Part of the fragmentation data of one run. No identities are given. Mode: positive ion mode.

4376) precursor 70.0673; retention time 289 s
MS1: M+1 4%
<moz>41.043 42.036 43.057 44.050 47.990 53.041 54.011 55.045 58.046 60.901 62.915 64.913 68.052 70.067</moz>
<I>260 174 825 347 74 583 74 74 74 74 87 74 622 10000</I>

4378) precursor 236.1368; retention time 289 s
<moz>44.948 56.054 56.963 64.928 70.067 72.081 72.963 84.082 98.099 103.057 105.075 105.999 107.051 121.069 131.050 136.010 136.120 149.067 152.008 154.023 155.065 155.846 165.079 170.958 184.831 190.168 202.891 209.877</moz>
<I>1454 1454 2908 2908 1454 1454 2908 2908 1454 2908 1454 4360 1454 1454 10000 4360 2908 4360 1454 2908 1246 1246 1454 1454 1454 1454 1454 1454</I>

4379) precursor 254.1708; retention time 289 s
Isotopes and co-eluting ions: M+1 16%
<moz>43.018 50.035 52.927 70.067 72.082 88.902 95.909 98.061 100.073 104.055 105.068 112.092 116.051 125.077 136.011 142.111 149.067 151.043 152.008 154.027 167.128 171.865 174.051 177.098 194.138 195.116 199.080 220.103</moz>
<I>513 439 513 1025 513 513 513 1025 513 513 513 513 513 1025 513 513 513 513 513 1025 1025 439 513 513 1025 10000 513 513</I>

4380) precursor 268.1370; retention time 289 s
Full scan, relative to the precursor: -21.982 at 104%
<moz>55.018 57.031 59.052 70.069 85.034 98.061 112.946 118.075 133.098 136.065 138.963 141.989 143.016 151.053 152.034 169.068 177.010 181.045 183.975 195.116 204.259 205.087 222.130 223.990 234.094 237.787 238.288 240.234</moz>
<I>634 634 1267 1267 634 634 634 634 634 10000 634 634 634 634 1267 634 634 634 634 634 634 634 634 1267 634 634 634 634</I>

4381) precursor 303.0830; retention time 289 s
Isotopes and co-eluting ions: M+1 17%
<moz>56.966 73.034 75.048 82.003 84.015 85.034 86.099 95.001 98.976 110.075 112.012 113.027 116.079 123.061 127.043 136.003 138.827 140.065 142.008 143.122 144.072 147.986 148.993 154.023 167.001 172.029 174.042 188.011</moz>
<I>349 349 697 697 349 349 1743 349 349 697 349 349 697 349 10000 349 349 349 349 349 349 349 349 697 697 697 1046 1743</I>

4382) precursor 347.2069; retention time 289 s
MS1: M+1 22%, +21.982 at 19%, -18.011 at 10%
<moz>58.066 71.951 72.080 74.063 84.047 86.099 98.952 101.073 112.046 115.051 116.073 127.043 128.105 130.056 138.101 139.041 143.127 147.081 156.037 170.055 171.150 173.131 182.815 186.908 187.116 230.131 248.140 287.137</moz>
<I>1758 1758 5273 3516 3516 10000 1758 3516 1758 1758 1758 5273 3516 8784 1758 1758 3516 8784 1758 3516 1758 1758 1758 1758 1758 3516 7031 3516</I>

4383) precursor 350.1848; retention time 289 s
<moz>42.959 62.034 70.068 75.919 86.083 98.990 108.102 116.071 126.099 141.105 147.076 157.040 173.131 226.003 226.768 230.080 234.899 236.234 238.002 241.945 261.123 273.077 288.126 299.085 309.125 329.916 335.973 336.947</moz>
<I>2000 2000 10000 2000 2000 2000 2000 2000 2000 7998 2000 3999 2000 2000 1714 3999 1714 1714 1714 1714 2000 2000 2000 2000 2000 2000 2000 2000</I>

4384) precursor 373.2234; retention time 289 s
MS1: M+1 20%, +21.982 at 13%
<moz>70.067 86.098 106.940 109.080 116.073 127.091 129.103 138.129 143.122 147.112 155.086 157.099 160.034 170.071 171.119 180.033 183.163 201.126 203.102 219.137 230.082 236.027 240.179 244.039 256.131 268.185 286.183 355.215</moz>
<I>10000 3794 331 331 994 2539 662 331 1656 331 9463 331 994 331 2192 662 331 331 331 662 331 331 662 331 331 662 662 662</I>

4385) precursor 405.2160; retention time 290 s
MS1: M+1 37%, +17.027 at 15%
<moz>70.065 74.059 86.101 114.053 116.077 145.075 155.089 159.089 177.098 185.097 187.102 197.098 200.015 201.076 212.938 224.046 256.128 258.046 268.178 269.773 272.140 276.159 285.114 288.067 289.072 302.011 317.086 320.015</moz>
<I>6885 1721 3442 1721 10000 1721 5166 3442 3442 8608 1721 1721 1721 1721 1721 1721 1721 1721 1721 1721 1721 1721 1721 1721 3442 1721 1721 1721</I>

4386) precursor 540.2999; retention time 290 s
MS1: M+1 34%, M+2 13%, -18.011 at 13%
<moz>104.097 110.073 116.076 138.061 197.096 200.777 227.122 283.058 285.060 307.189 312.334 315.132 329.982 358.092 396.653 396.997 397.241 397.409 401.082 403.131 411.415 417.978 425.116 451.243 467.182 522.287 536.963 540.294</moz>
<I>2500 5000 5000 2500 2500 2500 5000 5000 2500 2500 2500 2500 2500 2500 2142 2500 5000 2142 2142 2142 2500 2500 2500 2500 2500 2500 2500 10000</I>

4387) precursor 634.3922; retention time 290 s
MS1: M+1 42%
<moz>59.009 70.056 107.013 138.152 140.923 151.036 244.125 262.765 283.034 336.225 341.284 376.871 404.249 409.235 419.162 432.485 451.941 512.107 536.840 540.300 541.264 544.204 574.111 582.892 603.080 606.255 632.436 634.399</moz>
<I>231 231 231 231 231 231 231 231 231 231 231 231 231 231 231 231 231 231 231 231 231 231 231 231 231 231 462 10000</I>

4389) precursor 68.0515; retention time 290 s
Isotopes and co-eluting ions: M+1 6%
<moz>41.041 42.033 43.910 44.450 46.033 47.903 48.005 51.076 52.846 53.942 54.271 54.564 54.912 55.012 55.362 55.599 56.571 56.762 57.155 57.359 58.048 59.084 59.200 59.666 59.962 60.976 61.281 68.052</moz>
<I>5000 5000 2142 2500 2142 2142 2142 2142 2142 2142 2142 2142 2142 2142 2142 2142 2142 2142 2142 2142 2142 2142 2142 2142 2142 2142 2142 10000</I>

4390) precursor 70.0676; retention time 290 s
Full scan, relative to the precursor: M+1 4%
<moz>41.040 42.033 43.055 44.051 51.023 53.041 54.037 68.051 70.067</moz>
<I>1203 390 1074 190 76 432 76 1517 10000</I>

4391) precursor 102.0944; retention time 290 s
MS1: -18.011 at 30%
<moz>41.041 42.035 43.018 44.051 44.980 46.029 46.996 51.953 53.021 54.001 54.900 55.028 55.942 56.050 57.033 58.066 59.073 60.042 61.028 65.928 68.051 70.067 72.044 74.009 82.948 86.062 87.072 102.097</moz>
<I>1107 1476 1476 738 369 369 1107 316 316 316 316 316 369 738 369 10000 1846 369 369 369 369 4270 369 738 369 369 369 369</I>

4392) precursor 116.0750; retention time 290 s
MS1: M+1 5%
<moz>43.055 68.051 70.070</moz>
<I>299 246 10000</I>

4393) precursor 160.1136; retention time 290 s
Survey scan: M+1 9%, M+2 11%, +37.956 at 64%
<moz>70.068</moz>
<I>10000</I>

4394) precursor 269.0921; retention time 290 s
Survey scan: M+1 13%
<moz>56.966 70.065 71.062 72.964 81.069 82.981 84.962 95.972 106.001 108.016 110.075 116.079 122.994 124.009 126.025 136.011 137.046 138.028 144.008 152.005 154.020 156.078 170.016 172.038 223.082 228.002 251.082 269.093</moz>
<I>1109 7900 555 832 277 555 555 277 832 277 1387 277 277 555 277 6006 555 832 277 2205 10000 277 555 832 555 555 555 1875</I>

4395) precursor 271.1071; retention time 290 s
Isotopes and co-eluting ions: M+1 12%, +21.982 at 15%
<moz>55.923 56.967 58.054 69.070 70.069 70.997 72.962 96.995 98.980 100.936 106.001 110.079 112.007 113.955 123.064 124.047 126.030 136.011 137.048 138.008 139.007 150.028 152.076 154.023 156.036 172.036 261.037 271.109</moz>
<I>1144 3433 1144 1144 7412 1144 3433 1144 3433 2289 3433 1144 1144 1144 1144 3433 2289 4578 2289 1144 1144 1144 3433 10000 8091 2289 2289 4578</I>

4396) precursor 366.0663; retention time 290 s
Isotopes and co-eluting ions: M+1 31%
<moz>56.964 68.936 70.067 71.024 98.979 110.073 116.073 118.072 136.057 152.002 154.023 156.090 170.055 171.081 176.018 183.103 207.105 223.981 230.084 235.125 237.058 250.997 252.056 253.828 269.102 280.764 285.952 325.056</moz>
<I>679 679 4426 679 679 679 10000 679 679 1357 679 679 679 1357 679 679 679 679 679 679 679 679 679 679 679 679 679 1357</I>

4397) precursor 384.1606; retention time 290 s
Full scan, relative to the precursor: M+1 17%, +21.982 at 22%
<moz>70.065 116.073 136.006 154.022 223.084 251.077 269.093 287.101</moz>
<I>432 586 255 671 219 204 10000 405</I>

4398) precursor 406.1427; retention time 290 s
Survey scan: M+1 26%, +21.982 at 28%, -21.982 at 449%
<moz>116.076 138.060 154.020 251.088 253.108 269.091 275.102 287.113 291.073 309.083 406.139</moz>
<I>828 331 497 331 331 3875 331 497 10000 828 331</I>

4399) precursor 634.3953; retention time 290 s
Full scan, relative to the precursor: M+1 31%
<moz>85.929 86.913 126.082 134.897 146.059 146.957 156.102 157.981 159.149 186.901 200.182 200.928 206.145 208.815 224.286 225.076 230.754 233.842 259.991 266.045 267.866 291.073 297.364 305.752 309.091 312.711 504.168 634.399</moz>
<I>224 224 224 224 224 447 224 224 447 224 224 224 224 224 224 224 224 224 224 224 224 1118 224 224 447 224 447 10000</I>

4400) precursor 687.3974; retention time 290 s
<moz>86.100 183.076 184.776 242.155 243.120 245.735 246.164 251.897 254.198 281.889 286.188 304.785 314.187 326.164 356.206 357.191 374.218 416.875 421.052 424.244 426.082 427.252 432.114 554.319 556.273 557.281 572.243 634.399</moz>
<I>2737 1368 1368 6841 1368 1368 1368 1368 1368 1368 2737 1368 5474 1368 2737 4104 5474 1368 1368 2737 1368 1368 2737 2737 2737 5474 2737 10000</I>

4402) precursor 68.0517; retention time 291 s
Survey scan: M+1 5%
<moz>40.127 41.041 42.035 44.039 44.163 47.014 48.039 49.985 50.657 50.949 53.004 53.933 54.821 55.213 55.374 55.938 56.255 57.751 58.083 58.762 59.066 59.470 59.705 60.764 61.044 61.852 61.972 68.052</moz>
<I>1851 7402 1586 1586 1851 1586 1586 1586 1851 1586 1586 1586 1586 1586 1586 1586 1586 1586 1586 1851 1586 1586 1586 1586 1586 1586 1586 10000</I>

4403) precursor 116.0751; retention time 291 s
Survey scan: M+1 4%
<moz>43.055 68.051 70.071</moz>
<I>291 244 10000</I>

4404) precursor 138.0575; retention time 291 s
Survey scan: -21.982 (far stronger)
<moz>70.067</moz>
<I>10000</I>

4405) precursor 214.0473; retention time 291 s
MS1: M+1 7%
<moz>54.987 56.965 70.068 71.953 98.979 106.001 136.008 152.010 154.022</moz>
<I>353 514 2434 282 10000 553 991 353 353</I>

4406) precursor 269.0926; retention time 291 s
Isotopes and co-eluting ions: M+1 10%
<moz>56.966 70.065 70.964 72.963 84.964 98.979 103.044 105.998 110.072 116.076 136.013 137.049 138.030 152.007 154.022 163.027 170.020 172.038 200.025 207.965 223.084 223.964 237.976 251.075</moz>
<I>1603 4097 274 684 274 1283 274 1456 547 274 4104 410 1218 2003 10000 274 410 1505 410 274 1033 274 274 1880</I>

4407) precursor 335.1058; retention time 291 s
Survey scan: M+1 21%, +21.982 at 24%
<moz>56.964 116.073 136.013 138.061 142.140 145.003 146.011 147.017 147.986 149.029 152.014 154.020 163.009 172.038 173.995 176.054 176.989 202.029 206.024 220.034 223.082 238.052 269.088 270.228 275.099 317.093 333.214 335.105</moz>
<I>1235 3088 1235 1235 618 618 618 618 2471 618 1235 4338 618 1235 618 1235 618 1235 1235 10000 1235 1235 1853 1235 1235 1235 1235 1235</I>

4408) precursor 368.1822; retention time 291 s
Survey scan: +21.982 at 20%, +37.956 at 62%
<moz>70.065 116.073 128.135 138.041 207.113 209.120 235.101 251.095 253.110 271.125 275.099</moz>
<I>546 437 218 327 327 327 1027 218 10000 800 218</I>

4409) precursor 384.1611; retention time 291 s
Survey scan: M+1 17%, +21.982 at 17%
<moz>70.064 116.074 154.022 251.077 253.112 269.093 287.101</moz>
<I>265 459 991 287 303 10000 428</I>

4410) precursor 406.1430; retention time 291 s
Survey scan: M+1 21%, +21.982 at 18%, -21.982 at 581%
<moz>116.071 136.008 138.060 154.022 170.022 251.088 269.091 275.102 287.106 291.075 309.093 337.845</moz>
<I>579 231 231 347 231 231 4836 231 1322 10000 463 231</I>

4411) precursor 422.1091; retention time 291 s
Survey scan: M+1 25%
<moz>70.068 116.073 121.885 138.056 192.000 205.224 223.137 232.891 246.233 248.206 254.303 257.250 269.088 273.140 286.012 289.038 291.077 295.745 305.077 307.044 312.361 325.063 326.006 342.069 362.018 373.306 378.720 385.139</moz>
<I>2000 2000 2000 2000 2000 2000 2000 2000 2000 2000 2000 2000 2000 2000 2000 2000 10000 2000 2000 4001 2000 4001 2000 2000 2000 2000 2000 2000</I>

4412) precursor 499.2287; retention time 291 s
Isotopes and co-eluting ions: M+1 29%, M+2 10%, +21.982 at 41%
<moz>268.271 269.093 287.106 368.183 384.155 422.114</moz>
<I>266 10000 665 266 2250 532</I>

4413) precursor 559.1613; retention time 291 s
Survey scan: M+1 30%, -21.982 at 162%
<moz>75.004 78.015 90.122 92.023 98.058 116.073 138.061 155.892 160.037 184.077 217.923 225.817 226.096 230.199 249.186 269.093 284.095 287.116 291.065 309.298 327.004 376.746 384.160 385.456 422.094 444.109 467.149 559.161</moz>
<I>268 268 268 268 268 268 268 268 268 268 268 268 268 537 268 4429 268 537 268 268 268 268 10000 268 537 537 537 9937</I>

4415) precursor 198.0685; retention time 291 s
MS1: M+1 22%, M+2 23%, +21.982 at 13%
<moz>43.005 47.039 49.052 54.987 70.067 72.885 79.057 96.063 96.999 98.978 106.067 107.049 108.070 134.065 138.045 141.173 141.949 142.071 145.987 146.926 148.923 149.195 151.048 152.059 153.168 155.110 156.074 159.038</moz>
<I>303 260 260 606 6460 260 303 303 303 10000 606 606 303 303 606 260 260 260 260 260 260 260 260 303 260 260 260 303</I>

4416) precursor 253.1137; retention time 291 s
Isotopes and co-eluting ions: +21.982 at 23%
<moz>45.938 56.967 69.073 70.067 98.979 110.048 115.926 116.079 122.051 125.032 136.016 138.041 150.943 154.025 159.077 164.857 166.045 166.991 168.929 170.214 171.791 174.086 178.882 189.091 207.107 217.096 235.106 238.792</moz>
<I>972 2917 972 10000 1945 1945 972 972 972 972 972 1945 972 1945 972 833 833 833 833 833 833 833 972 1945 1945 972 1945 972</I>

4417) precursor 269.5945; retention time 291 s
<moz>43.991 56.966 70.067 71.071 72.960 84.965 105.996 110.080 114.093 116.073 119.889 129.036 136.011 137.020 138.030 142.006 146.916 152.015 154.021 155.024 155.999 167.155 169.880 170.941 172.034 172.940 188.015 223.971</moz>
<I>861 2583 10000 861 1721 1721 3442 861 861 1721 861 1721 4897 1721 861 861 861 1721 9756 2583 861 861 861 861 1721 861 1721 1721</I>

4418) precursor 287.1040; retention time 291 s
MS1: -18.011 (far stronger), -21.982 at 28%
<moz>50.956 55.943 56.968 61.050 70.068 72.962 86.062 95.062 116.077 130.047 136.024 140.899 142.053 153.995 160.819 161.081 163.043 168.097 172.006 173.090 181.121 194.044 208.206 215.746 220.078 223.084 241.115 269.097</moz>
<I>5000 5000 5000 5000 10000 5000 5000 5000 5000 5000 5000 5000 5000 5000 5000 5000 5000 5000 5000 5000 5000 5000 5000 5000 5000 10000 10000 10000</I>

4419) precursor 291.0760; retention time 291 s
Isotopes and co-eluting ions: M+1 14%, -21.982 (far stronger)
<moz>70.070 81.030 113.018 128.854 159.034 179.955 180.986 181.215 183.786 186.192 186.831 187.056 188.205 189.086 193.115 194.024 199.114 200.096 203.067 206.024 206.157 209.110 210.231 211.182 211.770 273.149 278.131 291.073</moz>
<I>3999 2000 2000 2000 10000 1714 2000 1714 1714 1714 1714 1714 1714 2000 1714 2000 1714 1714 1714 1714 1714 1714 1714 1714 1714 2000 2000 6001</I>

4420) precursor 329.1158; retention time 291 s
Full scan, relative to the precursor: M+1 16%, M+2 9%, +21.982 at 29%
<moz>41.037 46.052 56.965 70.067 72.960 98.982 101.957 114.958 116.065 136.008 138.025 152.008 154.023 155.028 156.037 158.940 164.178 167.930 168.039 172.032 214.046 223.084 225.133 232.058 251.077 269.093 271.111 287.104</moz>
<I>246 246 492 1615 246 2147 246 737 246 737 492 246 3616 246 492 246 246 246 1229 737 10000 492 492 492 737 9639 492 492</I>

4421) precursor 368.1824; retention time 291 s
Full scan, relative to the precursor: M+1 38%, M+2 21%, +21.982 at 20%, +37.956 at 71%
<moz>70.064 116.071 138.059 207.107 214.051 235.103 253.110 269.090 271.118</moz>
<I>296 395 296 395 296 1044 10000 296 642</I>

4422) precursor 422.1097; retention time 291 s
<moz>53.045 70.065 99.084 116.071 138.048 179.106 186.791 204.801 207.097 224.002 234.036 235.103 244.234 253.108 269.086 271.116 273.912 287.099 288.055 291.068 300.759 307.105 307.923 309.088 325.060 328.651 336.887 422.108</moz>
<I>416 416 416 1665 416 416 416 416 833 416 416 416 416 3547 833 416 416 416 416 833 416 833 416 416 1249 416 416 10000</I>

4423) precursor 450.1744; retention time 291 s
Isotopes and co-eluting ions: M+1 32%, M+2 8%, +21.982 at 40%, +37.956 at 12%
<moz>100.984 116.073 220.042 269.086 275.099 293.129 317.088 335.107 353.102 387.855 422.102</moz>
<I>332 497 1097 829 888 332 829 10000 332 332 332</I>

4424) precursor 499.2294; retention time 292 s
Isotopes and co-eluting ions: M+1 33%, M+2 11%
<moz>72.058 184.220 269.093 275.101 287.104 296.848 335.107 384.149</moz>
<I>343 343 10000 343 515 343 997 2415</I>

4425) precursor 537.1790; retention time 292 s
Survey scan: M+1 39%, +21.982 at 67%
<moz>214.131 269.086 281.071 282.063 307.046 384.169 415.043 416.049 422.105 440.123 504.146</moz>
<I>376 1151 376 564 376 376 376 564 10000 376 564</I>

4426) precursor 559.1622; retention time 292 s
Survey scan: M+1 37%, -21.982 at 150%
<moz>57.961 105.859 112.004 124.025 130.941 137.059 138.055 160.037 165.820 198.921 231.991 242.969 268.259 269.097 285.043 287.118 291.070 307.068 345.091 359.943 366.389 384.160 385.012 394.124 400.100 422.111 444.147 559.164</moz>
<I>347 347 347 347 347 347 1042 695 347 347 347 347 347 1737 347 695 1042 347 347 347 347 8413 347 347 347 1737 1042 10000</I>

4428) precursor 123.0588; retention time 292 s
<moz>41.029 41.910 42.035 43.022 45.985 49.954 51.025 52.021 53.029 54.033 55.021 58.913 62.939 64.048 65.050 66.887 67.039 68.051 77.045 78.037 80.051 81.048 82.060 83.922 95.052 95.931 96.055 106.031</moz>
<I>2417 518 10000 518 518 518 518 604 518 604 518 518 518 518 604 518 604 1208 2417 1813 7437 2417 1208 604 1208 1208 604 604</I>

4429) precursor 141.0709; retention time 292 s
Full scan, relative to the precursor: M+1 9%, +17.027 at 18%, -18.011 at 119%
<moz>41.041 54.034 68.051 81.046 95.062 99.980 123.056</moz>
<I>211 611 1388 10000 4050 211 840</I>

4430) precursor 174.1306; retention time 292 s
<moz>41.040 43.018 44.037 45.035 46.067 57.047 59.062 67.033 68.053 69.035 70.065 71.063 72.064 74.009 81.046 84.044 86.060 87.047 93.072 95.062 97.081 100.073 101.020 111.057 112.055 116.070 123.061 125.076</moz>
<I>504 2517 504 2517 2517 3213 504 504 504 1007 10000 7876 504 504 4077 504 1007 5576 504 2014 1007 504 1511 504 504 1511 1007 1007</I>

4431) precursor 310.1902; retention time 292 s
<moz>42.035 56.969 70.068 81.048 82.045 87.044 106.001 107.078 116.077 122.074 123.078 126.061 136.011 138.026 140.056 141.058 154.025 170.067 171.073 172.034 180.072 188.084 189.078 213.132 223.080 251.084 269.093 287.108</moz>
<I>424 424 3376 848 424 424 636 424 1060 6973 3386 424 1731 848 848 424 7764 10000 8413 636 636 4280 5015 1060 1277 1293 8354 1060</I>

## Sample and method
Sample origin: Homo sapiens
Acquired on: ABI Sciex 6600 TripleTOF
Preparation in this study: Cells extracted with acetonitrile:methanol:water 2:2:1 with labeled internal standards, homogenized, sonicated, dried, reconstituted in 50% acetonitrile; HILIC (BEH Amide) UPLC with TripleTOF 6600 IDA, positive mode.
Genotype: YEATS9 knockdown
Material: breast cancer cells
Strain: MCF-7
Sample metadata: sample source: MCF-7 cell
Data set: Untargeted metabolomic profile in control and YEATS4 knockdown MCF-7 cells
